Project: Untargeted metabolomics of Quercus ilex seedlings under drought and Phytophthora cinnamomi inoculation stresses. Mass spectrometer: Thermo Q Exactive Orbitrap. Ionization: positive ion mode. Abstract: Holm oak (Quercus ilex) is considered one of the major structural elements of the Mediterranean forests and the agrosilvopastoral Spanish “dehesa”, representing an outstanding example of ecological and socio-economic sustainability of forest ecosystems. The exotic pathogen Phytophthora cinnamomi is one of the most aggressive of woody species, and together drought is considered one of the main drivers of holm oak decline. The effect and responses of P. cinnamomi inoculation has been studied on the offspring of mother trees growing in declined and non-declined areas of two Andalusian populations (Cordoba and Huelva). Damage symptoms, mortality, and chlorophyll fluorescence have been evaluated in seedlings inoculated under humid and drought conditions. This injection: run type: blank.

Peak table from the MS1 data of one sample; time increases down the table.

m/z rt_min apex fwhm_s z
200.9735 12.30 4.5e5 10 -
89.9607 12.30 4.2e5 3 -
236.9827 12.30 4.1e5 6 -
340.9313 12.30 3.9e5 4 -
180.0333 12.30 3.7e5 3 -
156.0263 12.30 3.7e5 5 -
504.8660 12.31 5.3e5 10 -
210.0064 12.31 4.3e5 14 -
230.8893 12.31 4.1e5 6 -
233.0866 12.31 3.4e5 5 -
203.1832 12.31 6.0e5 68 -
167.0646 12.32 5.0e5 12 -
116.9903 12.32 8.9e5 2 -
167.9878 12.32 4.3e5 5 -
330.9409 12.32 4.3e5 2 -
267.1198 12.32 3.6e5 3 -
554.4615 12.33 4.5e5 6 -
123.0994 12.33 4.3e5 3 -
124.9373 12.33 3.9e5 3 -
118.1223 12.33 9.3e5 108 -
128.0190 12.33 4.4e5 14 -
90.0911 12.33 4.1e5 12 -
122.0809 12.33 3.8e5 3 -
71.9880 12.33 3.3e5 5 -
289.9248 12.34 4.1e5 8 -
198.9849 12.34 4.0e5 3 -
262.9921 12.34 4.0e5 8 -
492.8321 12.34 3.6e5 2 -
72.0806 12.34 3.2e5 3 -
140.9955 12.35 3.9e5 3 -
159.9687 12.35 5.5e5 8 -
128.1431 12.35 4.1e5 7 -
89.9607 12.35 3.8e5 2 -
324.2164 12.35 3.6e5 5 -
214.9883 12.36 4.7e5 10 -
184.1021 12.36 4.7e5 4 -
187.0440 12.36 4.5e5 2 -
101.0595 12.36 3.7e5 2 -
118.9819 12.36 8.9e5 5 -
187.0076 12.36 4.4e5 11 -
185.9583 12.36 3.7e5 3 -
167.9823 12.36 3.7e5 4 -
217.0466 12.37 4.9e5 85 -
167.0645 12.37 4.2e5 3 -
136.0040 12.37 4.1e5 4 -
85.9628 12.37 3.8e5 6 -
176.9223 12.37 3.6e5 4 -
696.8458 12.37 3.5e5 3 -
346.9101 12.37 3.4e5 4 -
201.0999 12.37 9.9e5 11 -
124.0755 12.37 5.6e5 44 -
302.9632 12.37 3.9e5 8 -
133.0411 12.37 3.9e5 3 -
113.0958 12.37 3.6e5 8 -
118.0859 12.37 3.6e5 3 -
133.0292 12.38 9.8e5 8 -
216.9222 12.38 7.1e5 74 -
131.1621 12.38 4.1e5 4 -
114.0398 12.38 3.8e5 11 -
139.9876 12.38 3.7e5 3 -
225.9994 12.38 3.6e5 4 -
165.0883 12.38 3.8e5 2 -
969.7399 12.38 3.7e5 2 -
267.1199 12.38 3.5e5 3 -
187.0572 12.38 3.4e5 5 -
570.8265 12.39 3.8e5 3 -
242.9249 12.39 5.3e5 62 -
622.8408 12.39 4.6e5 40 -
164.9901 12.39 4.5e5 10 -
173.9611 12.39 3.6e5 4 -
971.7180 12.39 3.6e5 2 -
331.2084 12.40 8.7e5 9 -
136.1119 12.40 7.7e5 122 -
215.9477 12.40 5.2e5 9 -
129.0030 12.40 3.5e5 3 -
80.9476 12.41 8.1e5 100 -
269.2083 12.41 3.7e5 2 -
403.1905 12.41 3.5e5 3 -
127.0475 12.41 4.0e5 2 -
287.1322 12.42 6.5e5 142 -
361.3650 12.42 5.9e5 34 -
193.1309 12.42 4.0e5 3 -
487.3597 12.42 3.8e5 3 -
306.8709 12.42 3.6e5 6 -
486.8663 12.42 1.0e6 105 -
201.0993 12.42 9.7e5 4 -
346.9569 12.42 4.2e5 6 -
140.9955 12.42 3.5e5 3 -
133.0293 12.43 9.4e5 7 -
164.1277 12.43 5.5e5 33 -
353.2445 12.43 5.0e5 16 -
118.9819 12.43 8.6e5 3 -
489.2637 12.43 3.8e5 3 -
72.0806 12.43 3.4e5 3 -
239.1612 12.44 8.3e5 149 -
120.0194 12.44 6.1e5 73 -
349.1826 12.44 5.0e5 8 -
302.9363 12.44 4.5e5 5 -
257.1353 12.44 4.3e5 2 -
340.9313 12.44 3.8e5 7 -
100.1118 12.44 3.8e5 2 -
171.0737 12.45 6.2e5 103 -
324.2164 12.45 5.5e5 5 -
128.0680 12.45 3.9e5 4 -
130.0554 12.45 3.8e5 8 -
201.1018 12.46 7.3e5 2 -
136.9693 12.46 4.4e5 14 -
174.0814 12.46 4.6e5 6 -
289.9249 12.46 4.3e5 7 -
254.8989 12.46 4.3e5 12 -
221.9376 12.46 4.1e5 4 -
492.8322 12.46 3.9e5 2 -
233.0867 12.46 3.8e5 3 -
310.8597 12.46 3.7e5 8 -
563.4636 12.47 8.8e5 3 -
91.9798 12.47 4.1e5 8 -
160.0452 12.47 1.3e6 79 -
109.0758 12.47 6.0e5 38 -
187.0440 12.47 4.2e5 5 -
167.9824 12.47 3.7e5 5 -
138.0911 12.48 6.9e5 115 -
167.0676 12.48 3.6e5 7 -
87.0827 12.48 8.8e5 5 -
113.0706 12.48 7.3e5 105 -
331.2084 12.48 6.2e5 5 -
133.0295 12.49 8.7e5 7 -
114.0397 12.49 4.4e5 6 -
696.8453 12.49 4.1e5 13 -
230.8894 12.49 4.0e5 6 -
293.9341 12.49 3.5e5 8 -
187.0076 12.49 3.6e5 3 -
89.9608 12.49 3.5e5 4 -
116.9901 12.50 1.1e6 6 -
133.0411 12.50 4.1e5 1 -
128.1431 12.50 3.7e5 6 -
149.0056 12.51 2.2e6 104 1
589.4791 12.51 7.9e5 5 -
220.9667 12.51 4.3e5 3 -
185.1062 12.51 4.3e5 13 -
124.9373 12.51 4.0e5 3 -
133.0295 12.52 1.0e6 6 -
622.8411 12.52 4.3e5 14 -
240.9248 12.52 3.8e5 3 -
201.1192 12.52 1.1e6 72 -
133.0396 12.52 9.9e5 13 -
158.9974 12.52 5.7e5 45 -
87.0830 12.52 5.4e5 3 -
201.0997 12.53 1.1e6 8 -
563.4636 12.53 7.7e5 2 -
214.9882 12.53 4.8e5 3 -
231.0110 12.53 4.3e5 10 -
193.9297 12.53 4.0e5 3 -
222.9287 12.53 3.5e5 3 -
252.9602 12.54 1.9e6 109 -
202.9457 12.54 5.2e5 15 -
143.0676 12.54 4.8e5 17 -
235.0097 12.54 4.7e5 12 -
253.1767 12.54 4.5e5 3 -
257.1353 12.54 4.4e5 3 -
337.2345 12.54 4.3e5 5 -
139.9876 12.54 3.8e5 3 -
225.1457 12.54 6.3e5 96 -
492.8323 12.54 4.7e5 3 -
193.1309 12.54 4.6e5 8 -
96.0417 12.54 4.5e5 15 -
184.1021 12.54 4.3e5 10 -
140.9614 12.54 3.7e5 3 -
85.9628 12.54 3.7e5 3 -
177.9572 12.55 3.5e5 3 -
136.0355 12.55 9.8e5 70 -
187.0076 12.55 4.6e5 7 -
101.0595 12.55 3.7e5 6 -
566.8875 12.56 6.4e5 90 -
227.9692 12.56 4.3e5 9 -
346.8590 12.56 3.9e5 4 -
278.8929 12.56 3.8e5 5 -
90.0911 12.56 3.3e5 3 -
223.0936 12.56 5.0e5 29 -
330.9408 12.56 4.5e5 4 -
129.0300 12.57 1.8e6 92 -
136.0731 12.57 5.4e5 99 -
128.0190 12.57 3.9e5 4 -
123.0995 12.57 3.6e5 2 -
487.3597 12.57 3.2e5 3 -
502.8389 12.57 5.0e5 15 -
249.1832 12.57 3.4e5 3 -
201.0998 12.58 9.7e5 6 -
269.1355 12.58 5.5e5 39 -
353.2656 12.58 4.6e5 27 -
871.7708 12.58 4.3e5 3 -
306.8710 12.58 3.6e5 3 -
133.0293 12.58 1.0e6 8 -
144.0628 12.58 6.7e5 147 -
241.0287 12.58 5.3e5 2 -
91.9798 12.59 4.0e5 3 -
72.0806 12.59 3.5e5 2 -
158.1536 12.59 2.0e6 159 -
241.1406 12.59 5.5e5 18 -
150.1275 12.59 4.6e5 8 -
87.0830 12.59 4.4e5 4 -
193.0082 12.59 4.2e5 6 -
492.8325 12.59 4.1e5 3 -
174.0815 12.59 4.0e5 3 -
221.9376 12.59 3.8e5 4 -
339.2356 12.59 3.8e5 3 -
133.0411 12.59 3.6e5 3 -
227.9544 12.60 6.5e5 93 -
255.1198 12.60 5.4e5 12 -
161.0562 12.60 5.0e5 30 -
187.0441 12.60 4.9e5 8 -
201.1221 12.60 4.4e5 4 -
128.1431 12.60 4.0e5 2 -
634.8752 12.60 4.0e5 2 -
139.0543 12.60 3.6e5 3 -
217.1041 12.60 1.8e6 153 -
169.0466 12.60 8.1e5 84 -
227.1249 12.60 6.2e5 3 -
210.0181 12.60 3.7e5 4 -
176.0583 12.60 3.3e5 2 -
170.9573 12.61 6.9e5 88 -
143.0381 12.61 6.5e5 57 -
227.0885 12.61 5.5e5 15 -
123.0914 12.62 1.3e6 116 -
261.1305 12.62 1.2e6 126 -
103.1308 12.62 8.5e5 105 -
331.2085 12.62 6.6e5 18 -
443.3334 12.62 5.9e5 28 -
331.1582 12.62 5.5e5 4 -
316.2114 12.62 4.9e5 15 -
403.1905 12.62 4.1e5 10 -
293.9341 12.62 3.9e5 3 -
75.0996 12.63 1.0e6 112 -
498.9002 12.63 1.0e6 114 -
203.1832 12.63 5.5e5 27 -
424.8448 12.63 5.5e5 48 -
96.0417 12.63 5.0e5 2 -
124.0753 12.63 4.9e5 5 -
487.3594 12.63 4.8e5 7 -
302.9362 12.63 4.5e5 11 -
203.1130 12.64 1.4e6 88 -
621.4450 12.64 1.0e6 3 -
162.0298 12.64 6.8e5 71 -
479.2606 12.64 6.2e5 70 -
236.9828 12.64 4.9e5 32 -
129.0029 12.64 4.7e5 4 -
172.0362 12.64 3.9e5 3 -
475.4137 12.64 2.0e6 3 1
599.5136 12.64 1.5e6 3 1
615.4286 12.64 1.4e6 2 1
590.5497 12.64 1.3e6 3 1
362.8746 12.64 1.3e6 61 -
576.5342 12.64 1.2e6 3 -
107.0489 12.64 1.2e6 3 -
562.5186 12.64 1.0e6 3 -
560.5029 12.64 9.2e5 4 1
419.3509 12.64 8.5e5 2 -
369.1279 12.64 5.6e5 45 -
89.1152 12.64 5.2e5 120 -
310.8597 12.64 4.5e5 4 -
114.0398 12.64 4.3e5 5 -
219.1739 12.64 3.5e5 4 -
133.0296 12.65 1.0e6 10 -
133.0300 12.65 8.8e5 2 -
284.8885 12.65 5.3e5 35 -
80.0492 12.65 4.5e5 4 -
346.9101 12.65 4.5e5 9 -
334.8758 12.65 4.2e5 2 -
168.9955 12.65 2.1e6 66 -
193.0554 12.65 1.1e6 40 -
254.8989 12.65 6.0e5 23 -
302.9632 12.65 5.5e5 27 -
185.0056 12.66 1.4e6 69 -
153.0428 12.66 1.3e6 91 -
231.9635 12.66 6.4e5 40 -
193.0083 12.66 4.5e5 4 -
227.0753 12.66 4.4e5 3 -
166.0640 12.66 1.1e6 55 -
225.1091 12.66 1.1e6 102 -
164.9905 12.66 5.5e5 3 -
346.9568 12.66 4.8e5 13 -
285.1670 12.66 4.4e5 3 -
330.9409 12.66 4.2e5 2 -
341.2658 12.66 3.7e5 5 -
430.9129 12.67 1.8e6 113 -
430.8619 12.67 1.2e6 61 -
133.0396 12.67 1.0e6 10 -
155.0007 12.67 6.3e5 21 -
87.0827 12.67 4.6e5 3 -
179.0397 12.67 4.4e5 5 -
424.8959 12.67 2.2e6 110 -
200.9735 12.67 4.4e5 13 -
350.8920 12.68 1.6e6 104 -
83.0101 12.68 7.1e5 55 -
227.0885 12.68 5.4e5 3 -
201.9865 12.68 4.1e5 4 -
492.8323 12.68 4.0e5 3 -
210.0064 12.68 4.6e5 25 -
187.0573 12.68 4.3e5 2 -
232.9170 12.69 2.0e6 63 -
136.0731 12.69 5.5e5 21 -
255.1198 12.69 4.8e5 10 -
197.1145 12.69 4.6e5 14 -
174.0814 12.69 4.0e5 2 -
201.1192 12.69 1.1e6 33 -
221.9376 12.69 4.3e5 3 -
123.0994 12.69 4.2e5 4 -
272.9057 12.70 2.2e6 84 -
86.0962 12.70 1.4e6 123 -
213.1092 12.70 1.0e6 133 -
278.9225 12.70 1.0e6 57 -
133.0396 12.70 9.8e5 7 -
223.0936 12.70 4.7e5 4 -
153.9480 12.70 5.1e5 5 -
201.1018 12.71 9.7e5 4 -
318.1178 12.71 4.3e5 4 -
349.1827 12.71 4.1e5 5 -
211.1300 12.71 1.1e6 158 -
185.1061 12.71 5.5e5 11 -
227.9692 12.71 4.8e5 7 -
293.9340 12.71 4.5e5 3 -
217.0680 12.71 4.3e5 5 -
324.2164 12.71 4.1e5 5 -
214.9881 12.71 4.0e5 4 -
120.0559 12.72 6.3e5 70 -
143.0676 12.72 5.5e5 10 -
198.9849 12.72 5.0e5 7 -
177.9572 12.72 4.7e5 10 -
167.0676 12.72 3.9e5 2 -
143.0355 12.72 1.8e6 84 -
201.0996 12.73 1.1e6 7 -
133.0293 12.73 1.0e6 6 -
133.0300 12.73 9.3e5 2 -
241.0287 12.73 4.9e5 13 -
227.1247 12.73 4.8e5 6 -
215.1249 12.74 1.3e6 157 -
258.9263 12.74 6.7e5 61 -
164.1278 12.74 6.1e5 9 -
136.9693 12.74 5.6e5 14 -
116.9910 12.74 1.2e6 5 -
217.0466 12.74 4.4e5 9 -
272.9440 12.75 8.2e5 119 -
504.8663 12.75 5.2e5 32 -
114.0398 12.75 4.3e5 8 -
262.9920 12.75 5.7e5 19 -
153.0519 12.75 5.1e5 16 -
167.0645 12.75 4.7e5 12 -
128.0680 12.75 4.6e5 4 -
551.4426 12.76 2.0e6 3 1
183.0624 12.76 7.7e5 67 -
356.8574 12.76 5.7e5 53 -
567.4164 12.76 5.7e5 2 -
928.6940 12.76 5.4e5 42 -
128.1431 12.76 4.5e5 9 -
230.8893 12.76 4.4e5 7 -
184.1692 12.76 1.0e6 107 -
133.0294 12.77 1.0e6 3 -
379.2295 12.77 8.1e5 41 -
353.2656 12.77 4.4e5 10 -
173.9610 12.77 3.8e5 3 -
529.4604 12.77 3.7e5 2 -
152.0457 12.77 9.4e5 72 -
331.1581 12.77 6.2e5 7 -
87.0289 12.77 4.4e5 8 -
339.2356 12.77 3.9e5 2 -
560.8705 12.78 9.7e5 106 -
201.1018 12.78 8.5e5 2 -
372.8303 12.78 3.6e5 3 -
436.8788 12.78 7.6e5 68 -
128.0190 12.78 5.5e5 9 -
172.0362 12.78 5.1e5 11 -
210.0180 12.78 4.9e5 3 -
211.0935 12.79 7.8e5 131 -
201.0729 12.79 5.8e5 103 -
322.8864 12.79 4.3e5 8 -
156.0264 12.79 4.1e5 3 -
871.7707 12.79 3.9e5 6 -
622.8407 12.79 3.9e5 2 -
346.9099 12.79 5.0e5 4 -
302.9363 12.79 4.9e5 5 -
217.0681 12.79 4.7e5 5 -
173.0222 12.79 4.2e5 3 -
164.0010 12.79 3.7e5 3 -
253.9455 12.80 1.3e6 104 -
106.0402 12.80 8.3e5 67 -
226.9000 12.81 1.3e6 64 -
187.0936 12.81 6.6e5 79 -
110.0084 12.81 1.6e6 82 -
116.9898 12.81 1.4e6 4 -
199.0936 12.81 7.7e5 70 -
330.9408 12.81 5.7e5 7 -
361.3651 12.81 5.6e5 11 -
353.2445 12.81 5.0e5 4 -
161.0562 12.81 4.8e5 5 -
116.9717 12.81 4.7e5 4 -
349.1827 12.81 4.2e5 5 -
147.0500 12.82 1.2e6 56 -
130.1224 12.82 7.2e5 64 -
927.6917 12.82 6.9e5 40 -
213.1457 12.82 6.4e5 95 -
244.9007 12.82 5.9e5 78 -
